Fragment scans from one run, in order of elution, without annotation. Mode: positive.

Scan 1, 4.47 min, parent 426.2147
m/z | intensità (%)
----- | -----
103.0554 | 3
107.0731 | 3
111.0445 | 3
120.0810 | 4
121.0877 | 2
124.0744 | 10
125.0809 | 3
130.0693 | 2
133.0837 | 2
136.0787 | 3
161.0647 | 3
162.0954 | 3
166.0895 | 3
169.0974 | 3
170.0596 | 2
180.1011 | 100
181.1057 | 10
182.1083 | 3
183.1138 | 2
189.0404 | 3
192.0488 | 3
212.1017 | 3
223.0720 | 3
249.1309 | 3
259.0883 | 2
280.1088 | 2
288.1456 | 2
303.1698 | 10
304.1461 | 3
305.1595 | 3
349.1819 | 4
355.2058 | 3
373.1851 | 2
423.1999 | 2
424.2033 | 3
426.2134 | 39

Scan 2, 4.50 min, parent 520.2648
m/z | intensità (%)
----- | -----
120.0792 | 5
133.0861 | 8
136.0752 | 3
145.0152 | 3
156.0764 | 3
161.0642 | 3
177.1119 | 4
189.0435 | 4
199.0949 | 3
204.0895 | 3
207.0529 | 3
217.1038 | 7
221.1331 | 3
233.0700 | 9
243.1239 | 4
251.0813 | 4
259.1147 | 3
261.1278 | 9
277.0982 | 6
287.1478 | 4
305.1573 | 8
321.1240 | 4
343.1699 | 3
349.1831 | 10
371.1736 | 3
375.2012 | 3
388.2129 | 2
393.2069 | 7
394.2115 | 3
423.2028 | 3
437.2377 | 7
476.2389 | 3
498.2492 | 12
498.7539 | 7
499.2600 | 3
520.2642 | 100

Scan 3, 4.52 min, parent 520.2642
m/z | intensità (%)
----- | -----
111.0436 | 4
121.0838 | 4
129.1009 | 8
133.0864 | 10
136.0736 | 6
155.0692 | 6
160.0760 | 4
173.0787 | 4
177.1098 | 6
182.0656 | 4
189.0420 | 10
195.1243 | 4
199.1799 | 7
207.0531 | 5
217.1042 | 11
227.1730 | 8
229.1532 | 4
233.0696 | 12
261.1295 | 12
277.0953 | 11
287.1512 | 4
303.1680 | 5
305.1573 | 10
320.1642 | 4
321.1256 | 5
349.1819 | 11
393.2106 | 16
394.2118 | 4
437.2341 | 14
438.2323 | 5
476.2339 | 5
477.2280 | 4
498.2501 | 11
498.7507 | 7
503.2448 | 5
520.2634 | 100

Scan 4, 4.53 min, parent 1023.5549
m/z | intensità (%)
----- | -----
111.0438 | 3
114.0621 | 2
116.0728 | 2
120.0777 | 2
126.0547 | 2
127.0363 | 2
131.0668 | 2
133.0828 | 4
134.0902 | 2
141.0513 | 2
145.0452 | 2
177.1125 | 3
180.1010 | 2
204.0866 | 4
217.1218 | 2
222.1445 | 3
243.1232 | 3
287.1637 | 3
320.1508 | 2
331.1714 | 2
332.1771 | 2
333.1914 | 1
371.2010 | 1
375.1945 | 3
376.2056 | 2
468.1993 | 1
520.2281 | 2
520.2847 | 2
542.2684 | 2
564.2966 | 2
693.7855 | 2
718.2809 | 2
978.4207 | 1
1002.5857 | 2
1021.4935 | 2
1023.5549 | 100

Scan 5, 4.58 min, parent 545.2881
m/z | intensità (%)
----- | -----
99.0442 | 2
111.0435 | 4
133.0849 | 7
155.0708 | 4
173.0789 | 3
174.0823 | 3
177.1106 | 7
180.1003 | 2
189.0411 | 3
207.0540 | 2
217.1040 | 6
233.0688 | 5
239.1487 | 2
243.1210 | 6
261.1301 | 5
265.1355 | 2
277.0963 | 4
305.1563 | 7
321.1220 | 2
349.1821 | 9
365.1564 | 2
375.2022 | 2
393.2102 | 6
394.2124 | 2
437.2320 | 6
438.2314 | 2
459.2206 | 3
481.2619 | 2
520.2645 | 5
520.7651 | 6
521.2558 | 5
542.2766 | 34
542.7799 | 42
543.2795 | 16
543.7791 | 7
545.2846 | 100

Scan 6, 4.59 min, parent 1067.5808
m/z | intensità (%)
----- | -----
127.0722 | 1
133.0865 | 1
136.0816 | 1
159.0824 | 1
164.0359 | 1
173.0834 | 1
175.0982 | 1
178.1138 | 1
199.0727 | 1
204.0905 | 1
243.1219 | 2
286.0934 | 1
287.1476 | 1
304.1726 | 1
314.2225 | 1
327.1610 | 1
331.1728 | 2
350.1388 | 1
375.2045 | 2
419.2259 | 1
441.2263 | 2
447.1688 | 1
459.2327 | 1
464.2557 | 2
486.2326 | 1
603.6521 | 1
674.2440 | 1
755.7385 | 1
778.9964 | 1
784.6106 | 1
806.9374 | 1
959.4869 | 1
1046.6191 | 1
1055.8351 | 1
1063.6302 | 2
1067.5801 | 100

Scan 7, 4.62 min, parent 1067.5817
m/z | intensità (%)
----- | -----
107.0551 | 2
133.0843 | 3
136.0746 | 2
137.0585 | 2
153.0944 | 2
156.0724 | 2
177.1111 | 5
180.1053 | 2
188.0371 | 2
212.0090 | 2
221.1375 | 2
245.1279 | 2
258.1430 | 3
290.1252 | 2
331.1785 | 2
344.2610 | 3
357.2001 | 2
393.2444 | 2
420.2361 | 2
461.7238 | 3
464.1616 | 3
477.2454 | 2
520.2778 | 2
586.2999 | 3
616.2316 | 2
625.1578 | 2
639.1913 | 2
645.2613 | 3
689.2273 | 2
744.7625 | 2
811.6875 | 2
954.6353 | 2
976.4580 | 2
1047.5874 | 2
1064.4495 | 2
1067.5820 | 100

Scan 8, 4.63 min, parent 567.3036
m/z | intensità (%)
----- | -----
110.0686 | 2
111.0451 | 3
129.1036 | 2
133.0853 | 11
137.0599 | 2
155.0699 | 4
173.0783 | 4
175.0949 | 2
177.1117 | 7
199.0967 | 4
217.1035 | 5
233.0690 | 4
243.1219 | 3
251.0794 | 3
261.1305 | 5
277.0950 | 5
287.1497 | 3
305.1557 | 4
306.1600 | 2
331.1764 | 3
349.1836 | 7
371.1654 | 3
393.2092 | 8
437.2340 | 6
438.2343 | 3
459.2160 | 2
481.2597 | 4
521.2643 | 2
542.2818 | 2
542.7791 | 4
543.2841 | 6
564.2910 | 33
564.7912 | 48
565.2903 | 18
565.7932 | 8
567.2990 | 100

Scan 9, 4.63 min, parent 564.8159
m/z | intensità (%)
----- | -----
111.0442 | 19
133.0853 | 100
137.0623 | 20
155.0698 | 20
173.0764 | 25
177.1105 | 33
188.0714 | 19
189.0437 | 23
195.1216 | 29
199.0945 | 40
217.1056 | 37
221.1372 | 16
233.0698 | 32
243.1214 | 24
251.0770 | 17
261.1299 | 35
277.0950 | 31
283.1753 | 15
287.1470 | 21
305.1565 | 66
321.1221 | 19
331.1740 | 29
349.1819 | 77
350.1851 | 13
393.2078 | 69
394.2123 | 14
419.2226 | 15
437.2341 | 58
481.2598 | 29
520.2631 | 16
521.2544 | 17
542.2769 | 65
542.7769 | 32
543.2801 | 18

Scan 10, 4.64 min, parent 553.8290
m/z | intensità (%)
----- | -----
99.0427 | 24
111.0431 | 43
133.0854 | 100
134.0886 | 16
136.0774 | 16
137.0576 | 28
144.0822 | 15
155.0710 | 21
173.0760 | 20
175.0945 | 17
177.1130 | 51
178.1206 | 21
180.1046 | 21
181.0855 | 18
195.1204 | 25
199.0967 | 29
211.1091 | 32
215.1354 | 16
217.1031 | 53
221.1324 | 17
239.1467 | 23
243.1178 | 32
261.1292 | 64
262.1333 | 18
283.1717 | 19
287.1479 | 22
305.1559 | 52
331.1718 | 19
349.1827 | 71
393.2092 | 86
437.2352 | 68
459.2166 | 16
481.2603 | 37
503.2433 | 18
525.2849 | 31
547.2736 | 20

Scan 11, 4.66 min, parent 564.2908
m/z | intensità (%)
----- | -----
99.0447 | 3
111.0423 | 6
120.0808 | 4
133.0855 | 18
137.0585 | 3
155.0695 | 7
156.0748 | 3
173.0789 | 4
177.1101 | 7
180.1022 | 3
199.0954 | 5
217.1050 | 7
233.0677 | 5
243.1241 | 4
251.0815 | 4
261.1290 | 8
277.0973 | 4
287.1481 | 5
305.1579 | 9
306.1602 | 3
321.1202 | 4
331.1724 | 4
349.1828 | 12
365.1493 | 3
393.2087 | 12
437.2343 | 10
459.2202 | 3
481.2602 | 10
482.2653 | 3
503.2429 | 3
520.2706 | 3
521.2679 | 3
525.2854 | 3
542.2756 | 10
542.7817 | 7
564.2896 | 100

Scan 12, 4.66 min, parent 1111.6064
m/z | intensità (%)
----- | -----
110.0725 | 2
133.0845 | 6
155.0675 | 5
175.0707 | 1
177.1123 | 2
196.1193 | 1
215.1363 | 2
230.1036 | 1
259.1129 | 2
265.1649 | 2
266.1822 | 2
275.2149 | 2
283.1739 | 2
301.1847 | 2
358.2036 | 2
375.1962 | 4
395.1820 | 1
476.7155 | 1
511.2761 | 2
564.7968 | 2
582.1725 | 2
608.3228 | 2
608.3885 | 2
636.7008 | 2
670.2786 | 2
737.1762 | 1
755.2737 | 2
802.1898 | 2
828.3646 | 2
977.4749 | 2
1003.4291 | 3
1088.3759 | 2
1090.6282 | 2
1107.6768 | 2
1108.6693 | 2
1111.6075 | 100

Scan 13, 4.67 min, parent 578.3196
m/z | intensità (%)
----- | -----
99.0449 | 17
111.0449 | 37
120.0803 | 28
133.0854 | 99
134.0864 | 17
136.0773 | 21
137.0613 | 25
144.0737 | 19
151.0977 | 23
155.0669 | 39
158.0985 | 26
175.0960 | 20
177.1092 | 47
180.1014 | 28
195.1231 | 17
199.0962 | 25
217.1051 | 41
242.1483 | 25
243.1175 | 18
261.1314 | 58
262.1345 | 18
287.1494 | 40
305.1566 | 88
331.1753 | 21
349.1833 | 100
371.1683 | 23
393.2087 | 80
419.2219 | 21
437.2355 | 50
459.2091 | 25
477.2369 | 20
481.2635 | 21
521.2595 | 17
525.2888 | 17
565.2795 | 18
578.3198 | 31

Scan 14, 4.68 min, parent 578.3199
m/z | intensità (%)
----- | -----
111.0420 | 27
131.0685 | 18
133.0854 | 100
136.0741 | 13
137.0593 | 12
144.0750 | 15
151.0953 | 15
155.0698 | 32
166.0892 | 15
167.0824 | 13
173.0766 | 23
177.1117 | 56
180.1025 | 12
195.1205 | 14
199.0959 | 24
217.1023 | 41
243.1217 | 27
261.1292 | 65
262.1370 | 13
287.1456 | 27
305.1582 | 55
306.1585 | 20
331.1751 | 13
349.1823 | 45
350.1871 | 13
371.1620 | 12
375.1983 | 13
393.2063 | 62
394.2120 | 17
415.1968 | 14
437.2353 | 49
477.2329 | 13
481.2595 | 24
503.2435 | 12
521.2565 | 12
525.2757 | 13

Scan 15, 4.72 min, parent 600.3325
m/z | intensità (%)
----- | -----
99.0443 | 28
120.0793 | 30
129.1013 | 47
130.0838 | 28
133.0847 | 72
136.0745 | 27
143.1159 | 32
155.0691 | 38
159.0888 | 68
171.1125 | 44
177.1109 | 25
180.1000 | 30
197.1255 | 27
201.1249 | 28
217.1040 | 81
229.1549 | 29
243.1181 | 23
257.0492 | 23
261.1297 | 66
262.1298 | 24
263.1408 | 26
287.1435 | 24
305.1548 | 46
349.1837 | 53
350.1921 | 27
373.1765 | 23
393.2090 | 100
394.2173 | 26
419.2189 | 25
437.2350 | 75
438.2389 | 33
463.2493 | 23
481.2580 | 64
525.2876 | 21
569.3101 | 23
600.3240 | 20

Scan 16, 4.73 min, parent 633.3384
m/z | intensità (%)
----- | -----
111.0452 | 2
133.0862 | 8
137.0615 | 2
143.1187 | 2
155.0678 | 3
166.0839 | 2
177.1100 | 4
217.1052 | 3
233.0694 | 2
243.1230 | 2
261.1299 | 10
262.1341 | 2
277.0937 | 2
287.1458 | 3
305.1561 | 9
321.1232 | 3
349.1833 | 12
393.2067 | 7
394.2102 | 3
437.2354 | 8
438.2402 | 2
459.2128 | 2
477.2206 | 3
481.2632 | 7
482.2640 | 2
525.2866 | 3
575.2944 | 2
575.7876 | 2
608.3143 | 4
608.8185 | 2
609.3114 | 2
630.3278 | 23
630.8299 | 30
631.3307 | 15
631.8306 | 6
633.3389 | 100

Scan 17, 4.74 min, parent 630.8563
m/z | intensità (%)
----- | -----
129.1017 | 13
133.0866 | 70
136.0768 | 22
137.0574 | 17
155.0696 | 23
173.0766 | 27
177.1130 | 29
180.1028 | 14
199.0960 | 19
210.1130 | 13
217.1021 | 23
221.1361 | 13
243.1214 | 17
261.1310 | 58
277.0934 | 16
283.1731 | 17
305.1543 | 38
306.1613 | 14
321.1269 | 27
327.1995 | 15
349.1828 | 51
375.2010 | 19
393.2077 | 87
394.2114 | 14
419.2267 | 26
437.2352 | 100
438.2407 | 19
481.2601 | 48
482.2612 | 17
503.2417 | 15
504.2591 | 14
525.2853 | 31
569.3154 | 13
608.3116 | 44
608.8187 | 26
609.3101 | 19

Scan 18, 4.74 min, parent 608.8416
m/z | intensità (%)
----- | -----
95.0470 | 12
111.0433 | 20
113.0578 | 12
120.0789 | 12
133.0854 | 100
137.0600 | 15
151.0957 | 13
155.0690 | 33
173.0774 | 13
173.1268 | 11
177.1114 | 57
195.1215 | 11
199.0977 | 13
217.1032 | 35
233.0680 | 16
239.1489 | 12
243.1214 | 32
261.1313 | 39
277.0946 | 17
287.1498 | 20
305.1549 | 33
321.1210 | 18
331.1759 | 16
343.1632 | 37
344.1685 | 14
349.1818 | 40
375.2000 | 19
393.2089 | 42
419.2254 | 16
437.2356 | 49
481.2592 | 17
521.2589 | 16
525.2885 | 18
586.3011 | 34
586.8014 | 23
607.3087 | 20

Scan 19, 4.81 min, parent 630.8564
m/z | intensità (%)
----- | -----
111.0435 | 22
113.0598 | 17
133.0853 | 100
134.0888 | 15
137.0582 | 19
155.0696 | 25
173.0774 | 13
175.0955 | 12
177.1124 | 40
195.1216 | 9
199.0960 | 21
217.1040 | 20
217.1343 | 11
233.0710 | 10
239.1487 | 17
243.1207 | 22
245.1277 | 10
261.1299 | 28
277.0957 | 14
287.1489 | 15
305.1549 | 52
331.1741 | 23
349.1823 | 39
375.2015 | 14
393.2089 | 38
394.2118 | 9
419.2217 | 9
437.2357 | 30
481.2627 | 37
503.2471 | 9
505.2615 | 9
525.2846 | 17
547.2728 | 9
608.3182 | 24
608.8170 | 12
609.3138 | 12

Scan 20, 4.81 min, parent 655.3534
m/z | intensità (%)
----- | -----
91.0492 | 2
95.0508 | 2
133.0854 | 15
137.0580 | 2
155.0720 | 3
173.0773 | 2
175.0950 | 3
177.1106 | 7
199.0936 | 2
229.1493 | 3
243.1202 | 3
261.1296 | 5
277.0955 | 2
287.1463 | 4
305.1549 | 4
306.1610 | 4
331.1706 | 4
341.1459 | 3
349.1809 | 6
371.1668 | 2
371.2235 | 2
393.2061 | 7
437.2354 | 7
438.2381 | 3
481.2609 | 6
482.2604 | 2
525.2863 | 6
526.2877 | 2
569.3161 | 3
630.3303 | 2
630.8279 | 2
652.3412 | 28
652.8436 | 18
653.3447 | 12
653.8455 | 4
655.3503 | 100

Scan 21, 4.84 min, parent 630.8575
m/z | intensità (%)
----- | -----
99.0445 | 10
111.0449 | 16
113.0569 | 13
131.0695 | 12
133.0855 | 100
137.0594 | 22
155.0695 | 22
166.0883 | 11
173.0786 | 19
175.0942 | 12
177.1124 | 54
178.1159 | 12
195.1244 | 19
199.0972 | 16
217.1038 | 32
233.0683 | 15
243.1214 | 21
261.1315 | 35
277.0951 | 16
287.1464 | 21
305.1559 | 40
321.1249 | 10
331.1745 | 22
349.1826 | 51
393.2084 | 51
394.2120 | 17
409.1764 | 11
437.2349 | 60
438.2378 | 11
481.2611 | 39
525.2880 | 29
565.2850 | 9
569.3173 | 10
608.3209 | 12
608.8168 | 15
609.3123 | 15

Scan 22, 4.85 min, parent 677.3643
m/z | intensità (%)
----- | -----
133.0853 | 9
155.0682 | 2
166.0855 | 1
177.1115 | 4
201.1223 | 1
217.1042 | 3
233.0696 | 2
243.1206 | 2
261.1281 | 4
287.1455 | 2
305.1564 | 6
306.1599 | 2
349.1836 | 8
350.1832 | 1
371.1659 | 2
375.2035 | 1
393.2080 | 5
394.2133 | 2
409.1754 | 2
437.2349 | 7
438.2366 | 2
481.2603 | 6
482.2614 | 4
525.2853 | 4
526.2893 | 2
547.2742 | 2
565.2819 | 2
569.3115 | 2
619.3038 | 2
652.3461 | 2
652.8480 | 1
674.3544 | 26
674.8549 | 20
675.3547 | 9
675.8578 | 4
677.3639 | 100

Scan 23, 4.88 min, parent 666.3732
m/z | intensità (%)
----- | -----
99.0480 | 15
111.0432 | 23
131.0681 | 11
133.0852 | 100
137.0594 | 16
155.0686 | 21
159.0930 | 11
175.0968 | 12
177.1113 | 40
180.0999 | 15
195.1218 | 20
199.0980 | 12
217.1007 | 14
221.1427 | 12
243.1221 | 16
261.1308 | 19
279.1641 | 11
287.1454 | 23
301.1622 | 14
305.1564 | 32
349.1833 | 37
393.2069 | 30
394.2105 | 23
419.2220 | 16
437.2356 | 89
438.2383 | 19
479.2466 | 12
481.2610 | 30
482.2627 | 13
525.2906 | 38
526.2865 | 12
566.7755 | 11
569.3089 | 16
613.3443 | 14
633.3316 | 17
663.3376 | 15

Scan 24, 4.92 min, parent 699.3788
m/z | intensità (%)
----- | -----
111.0446 | 2
120.0819 | 1
133.0849 | 13
134.0881 | 3
137.0583 | 2
155.0688 | 1
175.0944 | 2
177.1113 | 4
199.0956 | 4
217.1026 | 3
221.1374 | 2
261.1303 | 6
277.0972 | 2
287.1475 | 2
305.1584 | 5
331.1745 | 1
349.1824 | 5
365.1466 | 2
375.2004 | 2
393.2104 | 7
394.2152 | 3
437.2345 | 7
438.2401 | 3
481.2610 | 5
482.2635 | 3
525.2861 | 5
526.2891 | 2
569.3157 | 3
591.2949 | 1
613.3391 | 2
674.3472 | 2
696.3667 | 16
696.8691 | 18
697.3710 | 12
697.8727 | 6
699.3768 | 100

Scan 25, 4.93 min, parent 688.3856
m/z | intensità (%)
----- | -----
111.0436 | 40
133.0854 | 95
155.0694 | 25
175.0956 | 18
177.1126 | 46
195.1203 | 26
215.1408 | 23
217.1055 | 17
230.0759 | 19
239.1458 | 24
261.1297 | 46
283.1743 | 18
287.1480 | 27
305.1550 | 49
349.1833 | 83
360.1886 | 19
393.2090 | 88
394.2138 | 17
437.2351 | 100
438.2365 | 21
463.2454 | 18
481.2632 | 79
482.2632 | 18
507.2698 | 22
525.2881 | 62
526.2907 | 19
531.2631 | 18
569.3099 | 33
609.3096 | 20
613.3403 | 23
653.3326 | 21
655.8478 | 17
663.3324 | 31
685.3579 | 25
685.8491 | 43
686.3511 | 25

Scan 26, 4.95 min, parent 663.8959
m/z | intensità (%)
----- | -----
111.0441 | 16
113.0603 | 24
133.0854 | 100
134.0871 | 8
137.0583 | 14
173.0806 | 10
175.0954 | 10
177.1123 | 59
180.0982 | 11
195.1204 | 16
199.0949 | 15
217.1060 | 11
225.1088 | 10
229.1582 | 10
243.1207 | 15
261.1287 | 20
283.1741 | 20
287.1473 | 18
305.1563 | 26
331.1722 | 15
349.1852 | 36
375.1976 | 9
393.2076 | 40
415.2540 | 8
419.2269 | 11
437.2353 | 30
438.2373 | 9
481.2627 | 40
482.2650 | 13
505.2578 | 8
525.2889 | 36
526.2910 | 15
547.2766 | 8
569.3152 | 12
613.3428 | 14
635.3264 | 10

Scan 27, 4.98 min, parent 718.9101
m/z | intensità (%)
----- | -----
111.0437 | 20
113.0590 | 16
133.0852 | 100
144.0767 | 27
155.0712 | 41
175.0961 | 17
177.1126 | 60
199.0950 | 18
221.1361 | 19
243.1199 | 23
261.1295 | 25
263.1380 | 15
283.1745 | 16
287.1451 | 28
305.1573 | 27
309.1592 | 15
323.0528 | 15
327.2032 | 19
331.1751 | 17
349.1855 | 63
375.2029 | 20
393.2063 | 58
394.2106 | 18
437.2350 | 54
463.2498 | 18
481.2619 | 59
482.2660 | 20
525.2879 | 63
526.2890 | 31
565.2806 | 18
569.3080 | 42
570.3196 | 18
613.3338 | 32
663.3380 | 21
677.3554 | 14
696.3796 | 18

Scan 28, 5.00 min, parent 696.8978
m/z | intensità (%)
----- | -----
131.0692 | 9
133.0856 | 100
134.0886 | 10
136.0733 | 14
137.0584 | 19
155.0703 | 23
166.0881 | 14
175.0961 | 9
177.1117 | 60
195.1217 | 9
199.0955 | 23
217.1039 | 16
221.1372 | 16
243.1221 | 13
261.1304 | 32
283.1735 | 14
287.1488 | 18
305.1565 | 40
327.2009 | 9
331.1740 | 20
349.1815 | 46
371.1714 | 10
375.2000 | 14
393.2082 | 43
394.2118 | 10
419.2278 | 9
437.2355 | 63
438.2386 | 16
481.2622 | 47
482.2640 | 12
525.2861 | 36
526.2872 | 15
569.3139 | 28
593.3154 | 9
609.3096 | 10
674.8604 | 9

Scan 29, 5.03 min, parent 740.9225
m/z | intensità (%)
----- | -----
99.0458 | 12
111.0459 | 19
131.0703 | 13
133.0865 | 100
137.0576 | 18
144.0773 | 18
166.0905 | 18
175.0947 | 21
177.1111 | 80
188.0998 | 12
201.1109 | 10
219.1503 | 10
221.1365 | 11
231.0999 | 11
239.1487 | 17
243.1219 | 12
261.1283 | 13
287.1498 | 19
305.1573 | 23
327.1983 | 13
349.1827 | 34
371.2256 | 15
375.1992 | 14
393.2109 | 28
419.2236 | 10
437.2358 | 47
438.2374 | 13
481.2615 | 43
482.2649 | 16
525.2848 | 39
527.2835 | 11
569.3144 | 17
570.3179 | 10
657.3618 | 14
674.3474 | 12
685.3433 | 14

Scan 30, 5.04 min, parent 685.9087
m/z | intensità (%)
----- | -----
111.0439 | 16
113.0589 | 14
133.0856 | 100
137.0654 | 14
151.0956 | 18
175.0956 | 14
177.1135 | 49
180.0990 | 14
195.1230 | 17
197.1235 | 14
217.1031 | 17
221.1338 | 17
229.1524 | 18
239.1495 | 19
243.1205 | 24
261.1306 | 25
265.1653 | 14
283.1748 | 23
305.1559 | 41
309.1956 | 15
327.1972 | 22
341.2238 | 17
344.1779 | 15
349.1833 | 34
371.2188 | 14
393.2100 | 46
419.2312 | 16
437.2343 | 61
438.2439 | 15
459.2701 | 16
481.2625 | 50
482.2661 | 19
505.2559 | 17
525.2889 | 40
569.3147 | 25
613.3444 | 16

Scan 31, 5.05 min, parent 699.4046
m/z | intensità (%)
----- | -----
99.0429 | 8
111.0434 | 11
113.0593 | 12
131.0681 | 8
133.0853 | 100
134.0888 | 11
137.0598 | 13
155.0699 | 14
175.0961 | 12
177.1120 | 38
178.1164 | 7
195.1219 | 9
199.0952 | 13
201.1120 | 5
217.1354 | 5
219.1213 | 5
221.1391 | 7
239.1471 | 7
243.1214 | 15
245.1373 | 7
269.1381 | 5
283.1747 | 10
287.1488 | 12
305.1588 | 6
331.1749 | 8
375.1992 | 10
393.2099 | 9
394.2130 | 6
419.2271 | 7
437.2345 | 8
463.2513 | 5
525.2908 | 6
696.3692 | 23
696.8706 | 18
697.3702 | 15
697.8732 | 9

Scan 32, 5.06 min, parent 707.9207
m/z | intensità (%)
----- | -----
130.0683 | 12
133.0848 | 100
136.0736 | 11
137.0584 | 20
144.0761 | 17
155.0678 | 23
173.0787 | 16
177.1112 | 36
180.1002 | 16
195.1239 | 11
199.0938 | 11
217.1023 | 11
219.1213 | 14
221.1406 | 13
226.1172 | 12
229.1623 | 11
239.1477 | 13
243.1210 | 11
283.1740 | 18
287.1476 | 29
305.1552 | 17
331.1727 | 15
349.1818 | 24
393.2067 | 35
394.2155 | 14
419.2253 | 10
420.2302 | 11
437.2356 | 28
481.2592 | 33
482.2642 | 12
525.2857 | 33
569.3099 | 35
609.2988 | 12
613.3405 | 13
653.3380 | 12
679.3454 | 10

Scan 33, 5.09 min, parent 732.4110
m/z | intensità (%)
----- | -----
111.0425 | 22
113.0592 | 12
131.0693 | 17
133.0847 | 100
134.0878 | 12
136.0762 | 14
137.0588 | 12
144.0748 | 14
155.0698 | 24
173.0766 | 14
175.0967 | 20
177.1116 | 57
195.1200 | 12
199.0949 | 31
217.1026 | 21
221.1345 | 12
225.1156 | 12
239.1439 | 15
243.1197 | 14
261.1277 | 23
283.1724 | 19
287.1482 | 29
305.1575 | 24
331.1721 | 19
349.1821 | 36
375.1969 | 12
393.2083 | 30
394.2150 | 14
437.2331 | 23
438.2292 | 11
481.2583 | 42
482.2621 | 17
525.2881 | 44
569.3127 | 12
609.3022 | 16
613.3349 | 14

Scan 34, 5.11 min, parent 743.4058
m/z | intensità (%)
----- | -----
111.0432 | 2
133.0855 | 14
155.0687 | 2
173.0763 | 2
175.0926 | 2
177.1104 | 11
178.1127 | 2
180.1047 | 2
217.1022 | 2
221.1403 | 2
239.1473 | 3
243.1226 | 2
261.1297 | 3
283.1736 | 2
287.1482 | 3
305.1548 | 5
331.1706 | 2
349.1816 | 5
350.1825 | 2
393.2097 | 5
394.2108 | 2
437.2338 | 6
438.2362 | 2
481.2624 | 6
482.2634 | 2
507.2742 | 2
525.2857 | 7
526.2908 | 2
569.3126 | 4
570.3137 | 2
613.3397 | 3
740.3909 | 11
740.8958 | 12
741.3941 | 10
741.8969 | 2
743.4025 | 100

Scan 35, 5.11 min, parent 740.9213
m/z | intensità (%)
----- | -----
111.0451 | 18
113.0579 | 8
133.0853 | 100
134.0882 | 12
144.0761 | 11
155.0694 | 15
157.0878 | 8
166.0872 | 8
173.0764 | 8
175.0953 | 11
177.1113 | 58
195.1217 | 10
199.0942 | 13
217.1034 | 10
221.1379 | 14
243.1193 | 8
261.1311 | 15
287.1463 | 8
303.1660 | 8
305.1570 | 24
327.2015 | 9
331.1747 | 9
349.1797 | 33
375.2037 | 8
393.2071 | 38
394.2127 | 9
415.2522 | 8
419.2272 | 13
437.2344 | 28
463.2510 | 10
481.2605 | 54
482.2646 | 14
525.2873 | 29
569.3122 | 21
570.3104 | 9
613.3423 | 13

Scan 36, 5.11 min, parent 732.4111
m/z | intensità (%)
----- | -----
111.0410 | 19
113.0587 | 16
131.0686 | 17
133.0851 | 100
134.0885 | 15
137.0598 | 24
155.0681 | 27
157.0875 | 14
175.0961 | 25
177.1124 | 58
180.1020 | 26
185.1289 | 11
193.0772 | 12
199.0966 | 12
217.1051 | 12
261.1314 | 20
287.1424 | 16
288.1452 | 13
305.1533 | 38
331.1688 | 14
349.1816 | 46
375.1975 | 12
393.2052 | 54
401.2054 | 12
419.2254 | 23
437.2355 | 33
438.2435 | 12
463.2520 | 15
481.2593 | 59
482.2673 | 13
525.2867 | 48
526.2864 | 18
549.2714 | 11
569.3166 | 34
570.3148 | 11
657.3597 | 15

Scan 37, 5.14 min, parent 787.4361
m/z | intensità (%)
----- | -----
133.0853 | 41
134.0894 | 5
137.0588 | 7
138.0906 | 4
157.0826 | 4
173.0809 | 4
175.0960 | 4
177.1100 | 21
180.1020 | 4
181.0866 | 4
221.1363 | 5
225.1117 | 4
261.1279 | 12
265.1646 | 6
305.1567 | 7
332.1837 | 4
349.1823 | 7
393.2097 | 8
402.1945 | 4
415.2426 | 6
419.2233 | 4
437.2373 | 10
463.2557 | 4
481.2586 | 8
485.2899 | 4
525.2949 | 10
564.2546 | 4
569.3108 | 9
570.3142 | 4
594.7083 | 4
614.3464 | 6
784.4219 | 14
784.9222 | 13
785.4221 | 9
785.9222 | 6
787.4273 | 100

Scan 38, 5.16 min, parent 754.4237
m/z | intensità (%)
----- | -----
131.0681 | 24
133.0846 | 100
135.0930 | 16
139.0733 | 21
155.0709 | 23
166.0862 | 18
177.1107 | 50
180.1014 | 22
199.1006 | 22
201.1149 | 19
210.1117 | 18
217.1036 | 23
217.1358 | 14
221.1324 | 21
243.1243 | 21
261.1278 | 21
283.1726 | 27
287.1517 | 23
298.1011 | 15
303.1671 | 30
305.1558 | 35
349.1799 | 40
375.1992 | 25
393.2090 | 24
437.2304 | 52
472.3431 | 15
481.2594 | 32
482.2654 | 20
483.2678 | 16
525.2877 | 61
547.2510 | 17
569.3210 | 32
613.3347 | 22
745.4088 | 14
751.3819 | 14
751.8984 | 19

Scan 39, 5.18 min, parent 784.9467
m/z | intensità (%)
----- | -----
111.0425 | 10
113.0592 | 12
131.0698 | 17
133.0852 | 100
134.0907 | 13
144.0775 | 10
155.0690 | 15
166.0877 | 13
177.1115 | 59
188.0982 | 11
195.1201 | 11
199.0925 | 21
217.1031 | 20
221.1399 | 14
229.1564 | 14
240.0992 | 10
243.1212 | 14
261.1317 | 24
265.1656 | 13
283.1741 | 27
287.1472 | 13
305.1559 | 18
327.2012 | 13
331.1736 | 17
349.1810 | 27
393.2083 | 32
437.2354 | 36
438.2393 | 10
439.2357 | 11
481.2606 | 42
525.2856 | 31
526.2976 | 12
569.3069 | 25
613.3452 | 12
657.3644 | 9
742.3862 | 11

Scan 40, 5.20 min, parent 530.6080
m/z | intensità (%)
----- | -----
111.0482 | 30
133.0845 | 86
134.0900 | 39
136.0728 | 35
137.0585 | 27
161.0623 | 51
163.0267 | 29
166.0839 | 29
177.1104 | 31
180.1022 | 43
204.0842 | 27
233.0674 | 44
260.1004 | 29
277.0934 | 39
303.1461 | 28
305.1585 | 46
309.1801 | 26
331.1652 | 26
337.0885 | 34
343.1639 | 30
349.1822 | 49
365.1470 | 31
393.2076 | 89
394.2121 | 30
404.1690 | 30
414.1920 | 31
435.2137 | 32
437.2317 | 100
438.2379 | 42
481.2582 | 97
482.2629 | 52
525.2823 | 95
526.2818 | 27
530.6083 | 97

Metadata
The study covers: Homo sapiens, Rattus norvegicus
Mass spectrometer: maXis
Preparation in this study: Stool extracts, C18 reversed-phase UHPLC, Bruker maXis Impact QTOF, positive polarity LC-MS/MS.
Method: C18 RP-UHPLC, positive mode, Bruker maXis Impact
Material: stool
Project: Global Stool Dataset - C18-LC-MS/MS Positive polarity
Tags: Stool
